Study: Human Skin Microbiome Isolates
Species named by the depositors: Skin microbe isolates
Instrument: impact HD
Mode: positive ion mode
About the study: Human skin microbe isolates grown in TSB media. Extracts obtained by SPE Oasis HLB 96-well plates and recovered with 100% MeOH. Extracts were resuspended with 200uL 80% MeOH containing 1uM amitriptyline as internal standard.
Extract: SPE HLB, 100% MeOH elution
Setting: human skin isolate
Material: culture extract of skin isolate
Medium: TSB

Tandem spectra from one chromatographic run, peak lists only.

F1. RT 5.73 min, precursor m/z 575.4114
strong (>30%): 575.4117
medium (5-30%): 519.2582
weak (<5%): 307.1015 363.1679 364.1696 419.2277 475.1792 520.2623 567.2670 568.3001 573.2662

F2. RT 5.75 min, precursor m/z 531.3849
strong (>30%): 531.3846
medium (5-30%): 251.0300 307.0983 363.1628
weak (<5%): 311.2836 312.2851 325.1147 364.1735 419.2293 475.2960 529.3784

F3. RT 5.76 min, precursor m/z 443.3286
strong (>30%): 443.3286
medium (5-30%): 283.2517 340.3094
weak (<5%): 90.9486 123.0889 341.3147 440.4034

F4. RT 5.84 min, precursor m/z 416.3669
strong (>30%): 132.0773 311.2832
medium (5-30%): 114.0645 133.0813 251.0297 312.2854 416.3611
weak (<5%): 150.0896 313.2984

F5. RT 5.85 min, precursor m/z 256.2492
strong (>30%): 256.2494
medium (5-30%): 88.0459 102.0617 116.0794
weak (<5%): 74.0278 97.0349 121.0745 130.9767 144.1140 170.1674

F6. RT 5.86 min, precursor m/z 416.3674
strong (>30%): 132.0770 311.2841
medium (5-30%): 114.0644 133.0805 150.0883 312.2845 416.3680
weak (<5%): 88.0446 95.0560 311.2423 313.2869

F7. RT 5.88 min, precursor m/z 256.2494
strong (>30%): 256.2492
medium (5-30%): 88.0450 102.0634 116.0806
weak (<5%): 69.0367 83.0547 104.9613 144.1119

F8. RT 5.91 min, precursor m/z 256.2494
strong (>30%): 256.2489
medium (5-30%): 88.0450 102.0616
weak (<5%): 200.1832

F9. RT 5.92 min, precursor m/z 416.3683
strong (>30%): 132.0769 311.2825
medium (5-30%): 88.0458 114.0655 150.0889 312.2853 416.3630

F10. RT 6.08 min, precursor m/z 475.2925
strong (>30%): 251.0325 307.0977 363.1628
medium (5-30%): 104.9636 172.9573 252.0350 308.0984 364.1661

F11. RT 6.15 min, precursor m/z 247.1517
strong (>30%): 124.0608
medium (5-30%): 98.0299 107.0322 120.0544 148.0648
weak (<5%): 154.0531

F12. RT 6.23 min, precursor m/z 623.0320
strong (>30%): 477.9865 540.0043 558.0150 623.0316
medium (5-30%): 269.9241 287.9358 289.9307 290.9149 291.9265 331.9438 351.9526 353.9482 393.9640 395.9583 413.9709 415.9668 455.9826 457.9780 475.9900 541.0059
weak (<5%): 125.9657 248.9649 274.9202 311.9354 329.9486 333.9407 349.9560 373.9563

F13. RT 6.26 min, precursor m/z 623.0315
strong (>30%): 477.9843 540.0041 558.0149 623.0312
medium (5-30%): 125.9651 269.9234 289.9308 291.9271 331.9438 351.9521 353.9460 393.9632 413.9710 415.9662 455.9832 457.9785 475.9902 541.0076
weak (<5%): 274.9180 287.9361 290.9148 311.9376 329.9468 352.9348 391.9674 395.9572 478.9842 559.0161

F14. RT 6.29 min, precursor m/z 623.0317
strong (>30%): 477.9847 540.0042 558.0153 623.0311
medium (5-30%): 269.9228 289.9299 331.9433 351.9521 373.9593 393.9627 413.9710 415.9665 455.9818 457.9796 475.9900 541.0065
weak (<5%): 125.9648 245.9211 274.9167 287.9347 291.9276 311.9384 329.9502 333.9412 349.9548 352.9366 353.9460 559.0195

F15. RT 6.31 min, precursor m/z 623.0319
strong (>30%): 477.9849 540.0032 558.0154 623.0320
medium (5-30%): 287.9366 289.9317 331.9442 351.9507 393.9644 413.9702 415.9670 455.9828 457.9803 475.9896 541.0071
weak (<5%): 125.9658 269.9232 274.9193 290.9151 291.9276 309.9401 311.9361 352.9373 353.9473 373.9570 391.9683 395.9612 478.9797

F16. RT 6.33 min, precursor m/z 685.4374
strong (>30%): 685.4353
medium (5-30%): 685.3528

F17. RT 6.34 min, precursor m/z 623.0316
strong (>30%): 477.9852 540.0041 558.0165 623.0312
medium (5-30%): 269.9237 287.9360 289.9312 290.9159 331.9436 351.9503 353.9462 393.9632 413.9712 415.9653 455.9826 457.9767 475.9903 478.9825 541.0091
weak (<5%): 125.9666 274.9181 291.9277 329.9481 333.9384 349.9563 352.9411 373.9552 395.9608

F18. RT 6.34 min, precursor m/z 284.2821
strong (>30%): 284.2816
medium (5-30%): 88.0452 102.0620
weak (<5%): 83.0545 158.1326 172.1527 240.2527

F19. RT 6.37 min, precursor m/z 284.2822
strong (>30%): 284.2825
medium (5-30%): 69.0356 83.0547 88.0451 95.0565 100.0457 114.0666
weak (<5%): 74.0290 102.0616

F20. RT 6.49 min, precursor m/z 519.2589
strong (>30%): 519.2582
medium (5-30%): 184.8691
weak (<5%): 172.9578 517.3698 517.4312

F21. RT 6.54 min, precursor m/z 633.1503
strong (>30%): 633.1483
medium (5-30%): 184.8714
weak (<5%): 108.0598 172.9581 214.9489 357.0600 395.1931

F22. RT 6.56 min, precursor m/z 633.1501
strong (>30%): 633.1506
weak (<5%): 214.9485 226.8617 240.9514 329.2342 355.0609 357.0553

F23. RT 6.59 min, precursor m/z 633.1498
strong (>30%): 633.1484
medium (5-30%): 329.2336 357.0632
weak (<5%): 184.8683 214.9520 223.0449 225.0263 299.0576 323.1286 330.2342 355.0538 631.4025 631.4630

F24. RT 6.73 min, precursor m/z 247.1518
strong (>30%): 124.0609
medium (5-30%): 107.0336 148.0632 154.0521 165.0930

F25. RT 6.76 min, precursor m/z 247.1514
strong (>30%): 124.0613
medium (5-30%): 83.0294 107.0328 148.0648 165.0918
weak (<5%): 125.0626 189.0916

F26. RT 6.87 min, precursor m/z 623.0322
strong (>30%): 477.9841 540.0036 558.0156 623.0306
medium (5-30%): 269.9216 289.9291 291.9265 329.9493 331.9440 351.9496 373.9545 393.9628 395.9569 413.9719 415.9662 455.9826 457.9754 475.9878 478.9843 541.0050
weak (<5%): 287.9326 290.9135 309.9413 311.9396 333.9398 353.9460 559.0173

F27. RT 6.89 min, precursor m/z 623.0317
strong (>30%): 477.9853 540.0038 558.0156 623.0313
medium (5-30%): 289.9297 290.9156 331.9425 351.9518 393.9626 413.9711 415.9653 455.9825 457.9789 475.9893 541.0046
weak (<5%): 269.9219 287.9326 291.9251 329.9470 349.9563 352.9384 353.9488 373.9571 391.9676 559.0201

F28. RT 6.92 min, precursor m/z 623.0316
strong (>30%): 477.9861 540.0042 558.0150 623.0319
medium (5-30%): 287.9322 289.9308 331.9446 333.9410 351.9500 353.9447 393.9632 395.9588 413.9732 415.9661 455.9827 475.9900 541.0057
weak (<5%): 269.9242 290.9214 291.9255 349.9561 371.9568 373.9562 457.9783 478.9809

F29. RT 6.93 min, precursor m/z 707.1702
strong (>30%): 707.1709
medium (5-30%): 551.3234
weak (<5%): 172.9588 174.9301 184.8676 200.9326 214.9527 240.9507 357.0615 495.2639 496.2640 607.3917 608.3876 663.4473 664.4468 705.4589 705.4984

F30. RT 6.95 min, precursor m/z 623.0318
strong (>30%): 477.9844 540.0037 558.0141 623.0320
medium (5-30%): 289.9288 331.9438 351.9500 353.9527 393.9633 395.9575 413.9716 415.9675 455.9854 475.9885 478.9852 541.0065
weak (<5%): 184.8707 269.9251 287.9370 373.9529 391.9659 559.0158

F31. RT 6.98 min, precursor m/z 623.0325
strong (>30%): 477.9857 540.0045 558.0141 623.0315
medium (5-30%): 289.9301 290.9147 331.9437 333.9392 351.9516 393.9629 395.9595 413.9711 415.9666 455.9830 457.9801 475.9908 541.0068 559.0174
weak (<5%): 125.9672 269.9239 274.9189 329.9465 349.9573 352.9385 353.9467 373.9652 478.9811

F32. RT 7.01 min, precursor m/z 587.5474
strong (>30%): 519.2559 587.5460
medium (5-30%): 184.8696 520.2567
weak (<5%): 104.9636 158.9433 172.9562 185.8689 200.9335 214.9500 437.1863 497.2748 521.2709 529.4579 585.4576 585.5264

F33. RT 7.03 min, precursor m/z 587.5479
strong (>30%): 519.2576 587.5475
medium (5-30%): 520.2592
weak (<5%): 104.9650 134.9815 172.9603 184.8669 184.9582 185.8662 200.9353 242.8328 521.2622 558.0135 585.4254 585.5134

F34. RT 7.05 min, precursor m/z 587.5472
strong (>30%): 587.5466
medium (5-30%): 184.8700 519.2575 520.2582
weak (<5%): 64.9449 90.9466 104.9634 196.9768 214.9468 228.9866 521.2673 522.2747 554.3726 558.0052 585.4293 585.5320

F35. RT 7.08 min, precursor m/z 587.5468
strong (>30%): 587.5477
medium (5-30%): 519.2568 520.2653
weak (<5%): 104.9634 175.0206 184.8679 186.9750 214.9507 242.8398 284.8067 521.2656 585.3979 585.4461 585.4943

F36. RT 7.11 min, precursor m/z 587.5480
strong (>30%): 587.5482
medium (5-30%): 519.2589 520.2649
weak (<5%): 123.0155 184.8702 200.9340 214.9477 240.9516 284.8012 521.2663 558.0101 585.4354

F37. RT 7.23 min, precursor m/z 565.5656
strong (>30%): 282.2676 310.2995 311.3030
medium (5-30%): 172.9613 184.8707 214.9505 251.1126 281.2833 283.2669 284.2782 299.2925 309.3163 327.3264 563.3574
weak (<5%): 328.3286

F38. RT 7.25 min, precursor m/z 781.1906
strong (>30%): 781.1910
weak (<5%): 104.9646 116.1169 172.9617 175.0142 184.8688 254.9718

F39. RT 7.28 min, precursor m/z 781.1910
strong (>30%): 781.1884
weak (<5%): 184.8657 214.9486 240.9526 299.0474 355.0612 356.0643 357.0559 587.5485 777.5748

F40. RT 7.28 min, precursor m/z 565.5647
strong (>30%): 282.2678 310.2992
medium (5-30%): 90.9469 104.9651 172.9612 184.8712 281.2827 283.2686 284.8028 299.2938 309.3183 311.3034 312.3115 327.3230 328.3297 563.3799 565.5704
weak (<5%): 132.9631 175.0140 226.9377 237.0968 252.8607 266.8794 300.2944

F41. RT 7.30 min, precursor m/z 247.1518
strong (>30%): 124.0614
medium (5-30%): 107.0320 125.0611 148.0639 165.0918
weak (<5%): 83.0292 120.0628 189.0927

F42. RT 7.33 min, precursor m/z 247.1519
strong (>30%): 124.0610 148.0640
medium (5-30%): 107.0331 165.0938
weak (<5%): 125.0631

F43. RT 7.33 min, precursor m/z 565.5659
strong (>30%): 282.2664 310.2997
medium (5-30%): 172.9576 184.8703 237.0965 281.2838 283.2712 284.2807 299.2943 309.3174 311.3010 312.3046 327.3263 328.3333 563.3740
weak (<5%): 225.0390 284.7968

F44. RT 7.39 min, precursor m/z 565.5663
strong (>30%): 282.2665 310.3000
medium (5-30%): 104.9645 172.9577 172.9968 184.8702 186.9775 200.9327 267.2597 281.2805 283.2722 284.8011 299.2928 309.3162 311.3039 312.3101 327.3317 562.3596 562.4130
weak (<5%): 134.9765 563.3552

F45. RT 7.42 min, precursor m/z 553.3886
strong (>30%): 550.6263 551.6310
medium (5-30%): 172.9590 184.8696 313.1689 314.1720 551.3510 553.3857
weak (<5%): 90.9465 104.9641 177.0282 214.9523 298.3346 323.1548 468.8382

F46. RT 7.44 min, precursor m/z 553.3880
strong (>30%): 550.6261 551.6305
medium (5-30%): 184.8700 313.1686
weak (<5%): 90.9447 104.9634 172.9586 196.9730 200.9369 214.9481 252.8606 298.3351 314.1712 351.1699 551.3451

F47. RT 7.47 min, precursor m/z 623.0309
strong (>30%): 477.9865 540.0044 558.0129 623.0346
medium (5-30%): 104.9662 172.9604 184.8697 186.9761 200.9334 214.9520 254.9668 289.9280 290.9176 311.9363 331.9423 351.9518 393.9629 413.9680 415.9663 455.9823 457.9832 475.9885 541.0095 553.4564 621.4156
weak (<5%): 158.9411 329.9563 333.9394

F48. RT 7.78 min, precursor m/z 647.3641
strong (>30%): 647.3633
weak (<5%): 64.9437 90.9470 104.9641 158.9397 176.9976 184.8667 186.9744 196.9762 214.9521 226.9326 240.9530 254.9659 323.1503 519.2577 520.2673 608.4214 609.4236 644.3841 645.4248 645.4932

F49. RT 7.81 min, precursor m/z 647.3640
strong (>30%): 647.3646
medium (5-30%): 608.4220
weak (<5%): 90.9456 104.9634 123.0149 158.9442 172.9588 184.8667 186.9734 214.9519 226.9357 240.9512 268.9860 301.1960 361.1120 499.3716 609.4227 645.3278 645.5092 645.5668

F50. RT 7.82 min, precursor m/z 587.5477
strong (>30%): 519.2590 587.5468
medium (5-30%): 520.2609 521.2603
weak (<5%): 90.9467 104.9642 132.9630 158.9398 172.9586 186.9769 200.9362 214.9478 226.9366 237.0907 254.9678 474.3101 585.4632 585.5309

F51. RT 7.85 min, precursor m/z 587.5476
strong (>30%): 519.2576 587.5468
medium (5-30%): 520.2602
weak (<5%): 90.9457 104.9677 158.9416 172.9613 175.0161 184.8689 186.9752 214.9487 240.9521 418.2460 521.2709 585.4464 585.5266
